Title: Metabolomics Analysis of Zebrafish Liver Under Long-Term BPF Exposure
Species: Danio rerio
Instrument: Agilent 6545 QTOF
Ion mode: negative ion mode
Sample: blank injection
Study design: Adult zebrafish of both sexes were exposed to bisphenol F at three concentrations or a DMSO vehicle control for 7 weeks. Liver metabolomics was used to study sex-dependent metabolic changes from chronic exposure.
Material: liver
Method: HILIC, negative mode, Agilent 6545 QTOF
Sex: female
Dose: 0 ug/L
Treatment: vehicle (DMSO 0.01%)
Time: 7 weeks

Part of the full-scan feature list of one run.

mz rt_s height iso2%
157.1 218 4.5e2 -
173.0 219 3.8e2 -
359.0 219 3.3e2 -
117.0 220 3.2e2 -
674.8 220 3.1e2 -
154.0 220 3.0e2 -
606.9 221 2.9e2 -
570.8 222 3.9e2 -
165.0 223 3.1e2 -
238.1 226 2.4e2 -
588.8 228 3.7e2 -
154.1 229 3.9e2 -
229.0 230 4.1e2 -
229.1 230 2.8e2 -
534.8 231 3.7e2 -
295.0 231 3.5e2 -
597.8 232 2.7e2 -
520.8 233 4.2e2 -
372.0 233 4.0e2 -
157.1 233 3.7e2 -
477.8 233 3.0e2 -
545.9 233 2.8e2 -
101.1 234 3.1e2 -
391.0 235 4.1e2 -
450.9 235 4.0e2 -
276.9 236 3.7e2 -
469.0 236 2.8e2 -
149.0 243 3.6e2 -
140.1 244 3.1e2 -
226.1 247 3.9e2 -
297.2 248 2.6e2 -
448.0 249 4.3e2 -
264.1 249 4.1e2 -
184.1 249 3.7e2 -
157.1 250 4.1e2 -
101.0 250 3.9e2 -
256.2 250 3.4e2 -
204.1 251 3.0e2 -
411.1 251 2.5e2 -
450.0 252 4.4e2 -
188.1 252 3.6e2 -
143.1 252 3.0e2 -
256.2 255 3.3e2 -
493.9 255 2.5e2 -
366.1 256 3.7e2 -
552.8 256 3.2e2 -
370.9 256 3.1e2 -
276.9 257 3.1e2 -
406.9 257 2.9e2 -
588.8 257 2.6e2 -
510.9 258 3.8e2 -
520.8 259 2.7e2 -
570.8 259 2.6e2 -
320.1 260 3.5e2 -
105.9 260 3.2e2 -
578.8 261 2.9e2 -
534.8 262 2.7e2 -
456.8 264 3.4e2 -
143.1 264 3.2e2 -
439.9 266 4.1e2 -
123.9 266 2.9e2 -
147.0 267 3.7e2 -
219.0 269 4.1e2 -
256.1 272 3.8e2 -
150.0 274 3.8e2 -
236.1 275 3.5e2 -
157.1 278 3.3e2 -
151.0 279 3.9e2 -
377.0 280 4.2e2 -
159.1 280 3.8e2 -
578.8 281 3.2e2 -
373.0 281 3.2e2 -
105.9 281 2.5e2 -
380.9 282 3.1e2 -
588.8 283 3.6e2 -
520.8 283 3.3e2 -
570.8 284 4.2e2 -
293.2 284 3.3e2 -
276.9 284 2.6e2 -
411.0 284 2.5e2 -
185.0 285 4.2e2 -
101.1 286 3.3e2 -
337.0 291 4.1e2 -
89.0 292 3.8e2 -
456.8 293 4.5e2 -
140.1 293 3.9e2 -
430.8 293 3.4e2 -
520.8 293 2.8e2 -
276.9 293 2.6e2 -
406.9 294 4.3e2 -
519.8 294 4.0e2 -
216.1 294 3.7e2 -
439.9 294 3.4e2 -
89.0 294 2.8e2 -
297.2 294 2.6e2 -
157.1 295 4.1e2 -
373.0 295 3.8e2 -
588.8 296 4.0e2 -
534.8 297 4.5e2 -
256.2 297 3.7e2 -
325.2 298 3.1e2 -
266.1 300 3.5e2 -
173.1 301 4.5e2 -
87.0 304 4.2e2 -
113.0 304 3.0e2 -
133.0 305 3.9e2 -
314.9 306 3.6e2 -
132.9 306 3.2e2 -
179.1 311 3.8e2 -
317.0 314 4.2e2 -
391.0 314 3.9e2 -
439.9 316 3.6e2 -
199.0 317 4.5e2 -
494.9 318 3.1e2 -
79.0 318 2.9e2 -
596.8 319 4.3e2 -
132.0 319 2.9e2 -
430.8 320 4.0e2 -
229.1 321 4.3e2 -
578.8 321 3.7e2 -
325.2 321 3.6e2 -
305.0 323 3.7e2 -
432.9 323 3.5e2 -
101.0 324 4.5e2 -
89.0 324 3.9e2 -
179.1 324 3.4e2 -
113.0 324 2.3e2 -
484.9 325 3.8e2 -
520.8 325 2.8e2 -
101.1 326 3.4e2 -
234.9 327 3.0e2 -
511.9 327 2.3e2 -
494.9 327 2.3e2 -
293.2 328 3.8e2 -
127.1 329 4.4e2 -
477.8 329 3.5e2 -
347.0 330 3.2e2 -
312.9 330 2.5e2 -
373.0 331 4.2e2 -
493.9 331 3.8e2 -
301.0 331 2.8e2 -
87.0 332 3.6e2 -
309.0 334 3.4e2 -
211.0 335 3.8e2 -
79.0 335 2.9e2 -
311.9 336 3.2e2 -
299.1 338 3.3e2 -
266.1 341 3.0e2 -
558.0 344 3.8e2 -
565.1 344 3.7e2 -
185.0 344 3.4e2 -
378.0 344 3.1e2 -
464.0 345 4.1e2 -
306.0 347 4.2e2 -
462.0 347 3.6e2 -
541.0 347 2.9e2 -
637.0 349 3.4e2 -
165.0 350 4.2e2 -
560.9 350 3.7e2 -
157.1 351 4.0e2 -
85.0 353 3.2e2 -
534.9 354 3.7e2 -
373.0 354 3.4e2 -
395.9 355 4.1e2 -
438.0 355 3.3e2 -
367.1 356 4.5e2 -
210.9 356 4.0e2 -
239.0 356 3.8e2 -
510.9 357 3.6e2 -
317.0 357 3.6e2 -
517.0 357 3.0e2 -
518.9 358 3.7e2 -
552.8 358 3.1e2 -
325.2 358 3.0e2 -
105.9 360 3.6e2 -
237.1 361 3.4e2 -
229.1 361 2.8e2 -
383.1 362 4.4e2 -
233.9 362 2.9e2 -
74.0 363 3.5e2 -
261.1 364 3.2e2 -
143.1 365 4.1e2 -
157.1 365 3.2e2 -
347.0 366 3.2e2 -
316.0 371 4.1e2 -
279.0 372 3.9e2 -
359.0 373 4.2e2 -
999.1 376 3.6e2 -
749.1 377 4.3e2 -
157.1 377 3.2e2 -
560.9 381 3.3e2 -
121.0 382 3.2e2 -
271.0 383 3.5e2 -
165.0 386 3.6e2 -
87.0 390 3.4e2 -
187.0 390 3.1e2 -
128.0 390 3.1e2 -
293.2 391 3.8e2 -
157.1 391 2.9e2 -
215.1 392 4.4e2 -
272.9 392 3.5e2 -
157.1 392 3.5e2 -
173.0 395 3.6e2 -
383.0 395 3.6e2 -
487.2 395 3.2e2 -
311.2 396 2.9e2 -
311.9 397 4.3e2 -
105.9 398 3.0e2 -
237.1 399 3.1e2 -
328.0 399 2.9e2 -
467.1 399 2.8e2 -
179.1 401 4.5e2 -
210.9 401 3.4e2 -
406.9 401 3.3e2 -
460.0 401 3.3e2 -
237.0 402 4.5e2 -
89.0 402 3.4e2 -
293.9 402 3.4e2 -
132.0 403 2.9e2 -
103.0 403 2.8e2 -
335.9 404 3.7e2 -
121.0 404 3.1e2 -
252.0 405 3.3e2 -
173.0 406 3.4e2 -
324.1 406 3.2e2 -
188.1 410 4.5e2 -
453.1 410 4.5e2 -
462.0 411 2.9e2 -
121.0 412 3.2e2 -
87.0 415 3.1e2 -
143.1 417 3.3e2 -
339.9 418 3.3e2 -
258.9 420 3.6e2 -
278.9 420 3.5e2 -
85.0 420 2.9e2 -
370.9 422 3.8e2 -
163.0 422 3.6e2 -
173.0 425 3.0e2 -
105.9 425 2.9e2 -
278.0 426 2.7e2 -
160.1 427 4.0e2 -
167.0 429 4.2e2 -
121.0 430 2.8e2 -
166.1 433 4.0e2 -
236.9 433 3.5e2 -
213.0 434 3.2e2 -
558.1 436 3.3e2 -
396.9 436 3.2e2 -
319.0 437 4.5e2 -
270.0 438 3.3e2 -
293.2 440 3.1e2 -
474.8 441 4.3e2 -
163.0 441 4.1e2 -
414.9 443 4.1e2 -
258.9 443 3.7e2 -
157.1 443 3.1e2 -
159.0 445 2.3e2 -
236.9 446 3.1e2 -
443.1 447 2.7e2 -
403.0 450 4.0e2 -
677.0 450 3.8e2 -
581.0 450 3.7e2 -
292.9 453 3.0e2 -
89.0 456 3.7e2 -
253.9 456 3.1e2 -
121.0 456 2.7e2 -
339.9 457 3.9e2 -
392.9 457 3.7e2 -
140.0 459 3.5e2 -
314.0 460 3.1e2 -
176.9 460 3.0e2 -
71.0 462 3.5e2 -
322.0 464 4.3e2 -
157.1 464 3.0e2 -
390.9 465 3.5e2 -
89.0 467 3.3e2 -
511.0 468 2.9e2 -
105.9 469 3.3e2 -
85.0 471 3.4e2 -
306.1 473 2.6e2 -
171.0 474 2.9e2 -
121.0 474 2.4e2 -
116.9 475 4.4e2 -
166.1 476 3.9e2 -
293.0 476 3.4e2 -
272.9 476 2.9e2 -
123.0 485 3.7e2 -
371.5 491 4.2e2 -
85.0 492 2.9e2 -
744.1 492 2.5e2 -
143.1 494 3.1e2 -
200.9 500 3.5e2 -
157.0 508 2.8e2 -
85.0 509 3.3e2 -
85.0 512 3.2e2 -
105.9 514 3.1e2 -
143.1 525 2.7e2 -
105.9 526 2.6e2 -
256.2 529 3.4e2 -
199.0 534 3.4e2 -
173.1 536 4.2e2 -
85.0 536 2.9e2 -
143.1 537 4.0e2 -
105.9 539 3.1e2 -
143.1 548 3.1e2 -
234.9 550 3.2e2 -
85.0 559 2.8e2 -
101.1 563 2.7e2 -
199.0 567 3.0e2 -
234.9 570 3.2e2 -
115.1 573 4.1e2 -
121.0 580 2.9e2 -
143.1 587 3.4e2 -
256.2 589 3.3e2 -
199.0 593 2.7e2 -
370.9 599 2.6e2 -
85.0 601 3.4e2 -
87.0 606 3.6e2 -
116.9 608 3.3e2 -
143.1 610 2.6e2 -
85.0 613 2.7e2 -
256.2 622 4.2e2 -
157.1 627 2.5e2 -
156.9 629 4.0e2 -
155.9 634 3.2e2 -
143.1 637 2.6e2 -
256.2 643 2.7e2 -
143.1 648 2.8e2 -
116.9 652 2.4e2 -
115.1 662 3.0e2 -
339.9 664 2.8e2 -
137.9 671 3.0e2 -
115.1 675 3.3e2 -
560.9 677 3.0e2 -
194.9 679 3.5e2 -
143.1 683 2.8e2 -
143.1 691 3.2e2 -
312.9 700 2.5e2 -
194.9 702 2.9e2 -
256.2 705 2.8e2 -
339.9 706 2.9e2 -
560.9 710 3.3e2 -
339.9 716 2.8e2 -
256.2 724 3.5e2 -
115.1 726 3.5e2 -
286.9 731 3.8e2 -
293.9 731 3.1e2 -
339.9 733 2.8e2 -
143.1 735 2.7e2 -
560.9 738 3.7e2 -
250.0 740 3.2e2 -
312.9 742 2.7e2 -
115.1 746 2.7e2 -
339.9 750 2.6e2 -
256.2 753 2.9e2 -
194.9 756 2.9e2 -
115.1 759 3.1e2 -
339.9 778 3.0e2 -
156.9 783 4.4e2 -
293.9 791 3.2e2 -
560.9 792 3.0e2 -
294.9 794 2.7e2 -
250.0 796 2.6e2 -
467.1 797 2.8e2 -
256.2 799 2.8e2 -
312.9 808 3.8e2 -
256.2 814 2.7e2 -
430.8 816 2.8e2 -
199.0 827 2.6e2 -
286.9 828 4.1e2 -
312.9 846 2.8e2 -
199.0 857 3.3e2 -
115.1 857 2.6e2 -
337.9 860 3.1e2 -
474.8 862 2.7e2 -
293.9 862 2.7e2 -
336.9 864 2.5e2 -
191.0 870 3.1e2 -
414.9 884 2.5e2 -
135.9 885 3.1e2 -
407.9 887 2.5e2 -
191.0 911 4.0e2 -
286.9 913 2.7e2 -
485.9 932 2.6e2 -
396.9 942 2.6e2 -
199.0 952 4.1e2 -
286.9 953 3.4e2 -
155.9 955 3.3e2 -
312.9 960 3.3e2 -
372.9 960 2.9e2 -
490.9 964 3.1e2 -
265.0 970 2.7e2 -
281.0 976 2.5e2 -
491.0 979 2.7e2 -
246.0 981 3.0e2 -
196.0 984 3.7e2 -
85.0 984 3.2e2 -
325.0 984 3.0e2 -
265.0 990 2.9e2 -
179.0 1006 3.2e2 -
